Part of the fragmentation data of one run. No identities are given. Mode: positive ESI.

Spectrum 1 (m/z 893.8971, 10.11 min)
m/z 237.2227 <0.10>, 239.2381 <0.04>, 263.2374 <0.07>, 265.2511 <0.04>, 547.4714 <0.68>, 549.4879 <0.85>, 573.4885 <0.57>, 575.5020 <1.00>, 576.3770 <0.06>, 576.5049 <0.07>, 578.5300 <0.05>, 579.5250 <0.08>, 601.5191 <0.39>, 603.5415 <0.04>, 606.5351 <0.04>, 828.6638 <0.10>, 858.7070 <0.14>, 890.9392 <0.06>

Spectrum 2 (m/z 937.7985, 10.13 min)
m/z 59.0641 <0.06>, 590.5256 <0.01>, 591.5279 <0.01>, 602.5241 <0.01>, 603.5242 <0.01>, 637.5081 <0.01>, 638.5161 <0.01>, 640.5309 <0.01>, 851.7008 <0.01>, 852.7120 <0.28>, 913.7213 <0.01>, 919.8076 <0.01>, 920.7766 <0.02>, 934.7712 <0.01>, 937.7920 <1.00>

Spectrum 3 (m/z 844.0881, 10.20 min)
m/z 123.1165 <0.02>, 151.0756 <0.07>, 184.0741 <0.08>, 535.4694 <0.47>, 537.4843 <0.55>, 549.4875 <0.35>, 561.4893 <1.00>, 561.5174 <0.13>, 563.5063 <0.88>, 575.4929 <0.92>, 601.5173 <0.14>, 631.9919 <0.54>, 826.6952 <0.11>

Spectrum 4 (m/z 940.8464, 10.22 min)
m/z 59.0638 <0.24>, 60.0847 <0.04>, 184.0724 <0.03>, 262.2569 <0.08>, 575.5021 <0.04>, 599.5038 <0.05>, 601.5106 <0.12>, 612.6198 <0.08>, 623.4948 <0.05>, 625.5180 <0.07>, 653.5527 <0.03>, 658.5026 <0.04>, 881.7355 <0.07>, 922.8536 <0.10>, 923.7763 <0.06>, 927.7382 <1.00>, 937.7805 <0.07>, 937.8194 <0.03>

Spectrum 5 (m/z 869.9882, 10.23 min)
m/z 236.2410 <0.21>, 237.2416 <0.16>, 263.2586 <0.18>, 264.2672 <0.74>, 265.2718 <0.28>, 335.3525 <0.15>, 575.5129 <0.39>, 577.5298 <0.59>, 587.6025 <0.20>, 588.5994 <0.83>, 588.6311 <0.23>, 589.6097 <0.33>, 599.4984 <0.57>, 612.5140 <0.20>, 614.6289 <0.41>, 855.7018 <0.16>, 855.7375 <1.00>, 867.1035 <0.32>

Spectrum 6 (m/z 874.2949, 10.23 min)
m/z 261.2206 <0.03>, 263.2371 <0.03>, 313.2738 <0.03>, 339.2894 <0.02>, 573.4866 <0.19>, 574.4910 <0.39>, 575.5029 <0.51>, 576.5071 <1.00>, 577.5187 <0.19>, 578.5215 <0.34>, 599.5013 <0.36>, 600.5062 <0.84>, 601.5187 <0.11>, 602.5207 <0.21>, 604.5351 <0.02>, 838.7345 <0.06>, 856.7470 <0.46>, 871.0103 <0.03>

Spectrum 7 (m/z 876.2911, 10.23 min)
m/z 573.4788 <0.06>, 574.4879 <0.22>, 575.4966 <0.49>, 576.5056 <0.76>, 577.5106 <1.00>, 578.5162 <0.93>, 579.5246 <0.30>, 580.5331 <0.26>, 599.4952 <0.11>, 600.5063 <0.38>, 601.5097 <0.67>, 602.5110 <0.70>, 603.5292 <0.20>, 604.5228 <0.07>, 604.5508 <0.08>, 606.5452 <0.07>, 858.7574 <0.61>, 874.7711 <0.15>

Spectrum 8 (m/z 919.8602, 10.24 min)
m/z 135.1171 <0.04>, 261.2236 <0.04>, 263.2378 <0.06>, 265.2535 <0.06>, 337.2712 <0.04>, 339.2872 <0.12>, 575.5033 <0.16>, 599.5020 <0.93>, 601.5162 <1.00>, 603.5343 <0.48>, 625.5173 <0.16>, 627.5226 <0.06>, 663.4306 <0.04>, 863.7500 <0.08>, 877.7438 <0.04>, 881.7604 <0.22>, 898.7742 <0.05>, 919.8572 <0.11>

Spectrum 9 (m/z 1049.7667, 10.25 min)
m/z 116.9689 <0.07>, 195.0363 <0.95>, 578.4998 <0.02>, 578.5269 <0.02>, 599.4974 <0.03>, 600.5229 <0.02>, 624.5020 <0.02>, 646.4812 <0.04>, 648.5109 <0.01>, 650.5161 <0.05>, 671.4819 <0.01>, 672.4941 <0.03>, 903.7451 <0.03>, 925.7927 <0.02>, 928.7418 <0.93>, 989.7441 <0.02>, 1046.3843 <0.02>, 1049.7728 <1.00>

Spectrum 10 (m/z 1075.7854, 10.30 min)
m/z 116.9676 <0.10>, 195.0354 <1.00>, 577.5178 <0.03>, 649.5062 <0.02>, 928.7549 <0.02>, 929.7547 <0.01>, 941.7416 <0.11>, 941.7673 <0.04>, 954.7601 <0.02>, 955.7607 <0.02>, 998.7874 <0.15>, 998.8420 <0.02>, 1010.8055 <0.03>, 1015.6548 <0.06>, 1015.7902 <0.02>, 1015.8508 <0.07>, 1028.8459 <0.09>, 1075.7927 <0.81>

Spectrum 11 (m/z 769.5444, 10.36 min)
m/z 147.1138 <0.09>, 184.0724 <0.04>, 341.1805 <0.76>, 369.3462 <0.23>, 369.3786 <0.05>, 628.5180 <0.05>, 769.5464 <1.00>

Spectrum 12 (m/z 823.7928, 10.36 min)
m/z 240.2397 <0.01>, 313.2702 <0.03>, 314.2746 <0.02>, 521.4476 <0.01>, 522.4631 <0.05>, 523.4718 <0.29>, 524.4744 <0.55>, 549.4869 <0.44>, 550.1323 <0.01>, 550.4892 <1.00>, 551.5056 <0.18>, 552.5053 <0.37>, 577.5201 <0.17>, 578.5222 <0.40>, 580.5316 <0.01>, 606.5503 <0.03>, 806.7354 <0.03>, 821.1323 <0.02>

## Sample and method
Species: Homo sapiens
Study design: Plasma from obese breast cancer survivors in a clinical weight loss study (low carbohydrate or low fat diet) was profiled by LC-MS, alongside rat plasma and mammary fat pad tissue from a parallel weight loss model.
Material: plasma
Method: QTOF positive mode
Data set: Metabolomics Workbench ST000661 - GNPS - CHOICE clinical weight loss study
